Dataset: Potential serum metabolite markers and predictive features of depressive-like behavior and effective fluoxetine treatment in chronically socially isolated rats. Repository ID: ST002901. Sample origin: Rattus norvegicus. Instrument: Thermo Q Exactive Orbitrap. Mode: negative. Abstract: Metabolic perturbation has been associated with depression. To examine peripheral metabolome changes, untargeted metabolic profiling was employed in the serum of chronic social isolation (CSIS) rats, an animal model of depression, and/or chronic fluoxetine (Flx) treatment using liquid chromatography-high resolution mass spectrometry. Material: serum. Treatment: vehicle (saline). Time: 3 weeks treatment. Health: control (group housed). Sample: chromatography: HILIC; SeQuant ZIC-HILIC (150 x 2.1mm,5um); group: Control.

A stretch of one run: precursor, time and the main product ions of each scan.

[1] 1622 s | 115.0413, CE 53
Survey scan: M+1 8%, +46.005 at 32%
No.	m/z (Th)	Height
1	101.847	999
2	70.832	725
3	51.514	922

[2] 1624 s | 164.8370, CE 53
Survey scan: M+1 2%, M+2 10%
No.	m/z (Th)	Height
1	164.837	999
2	124.081	157
3	113.497	160
4	78.052	123
5	56.212	136

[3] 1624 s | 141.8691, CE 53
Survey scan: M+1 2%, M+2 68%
No.	m/z (Th)	Height
1	141.869	999
2	114.377	528
3	77.513	465
4	75.714	541
5	69.580	519
6	67.500	514
7	66.354	506
8	51.382	466

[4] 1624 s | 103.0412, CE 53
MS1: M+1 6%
No.	m/z (Th)	Height
1	94.253	688
2	83.558	583
3	67.680	560
4	63.355	643
5	63.167	659
6	61.256	602
7	60.039	613
8	59.014	999
9	58.585	627

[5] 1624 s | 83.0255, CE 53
No.	m/z (Th)	Height
1	83.026	999
2	80.379	396
3	68.867	315
4	52.956	352

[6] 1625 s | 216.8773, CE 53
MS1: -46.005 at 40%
No.	m/z (Th)	Height
1	161.803	753
2	151.195	723
3	146.119	805
4	124.892	974
5	120.945	786
6	61.988	999
7	59.019	702

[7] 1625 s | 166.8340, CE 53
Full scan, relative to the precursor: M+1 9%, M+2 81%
No.	m/z (Th)	Height
1	166.835	937
2	148.756	999
3	128.521	810
4	127.047	815
5	93.758	779
6	65.155	803

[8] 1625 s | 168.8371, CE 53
No.	m/z (Th)	Height
1	85.756	999
2	84.387	774
3	76.969	908
4	70.522	731
5	67.333	720
6	62.433	757
7	58.871	670

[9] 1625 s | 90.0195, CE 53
No.	m/z (Th)	Height
1	87.230	999
2	78.521	923
3	75.895	924
4	75.587	963
5	66.215	849
6	61.717	807
7	55.844	851
8	50.525	773

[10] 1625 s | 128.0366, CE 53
No.	m/z (Th)	Height
1	128.037	999
2	118.427	527
3	108.759	556
4	95.562	553
5	95.161	524
6	91.649	540
7	73.575	590
8	72.650	504
9	69.785	581
10	54.244	606

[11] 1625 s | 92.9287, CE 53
No.	m/z (Th)	Height
1	86.608	999
2	83.598	772
3	73.357	708
4	71.385	753
5	65.015	851
6	64.721	795
7	57.609	718
8	52.982	825

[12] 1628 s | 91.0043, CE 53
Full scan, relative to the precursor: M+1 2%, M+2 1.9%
No.	m/z (Th)	Height
1	67.687	907
2	67.683	999
3	56.849	908
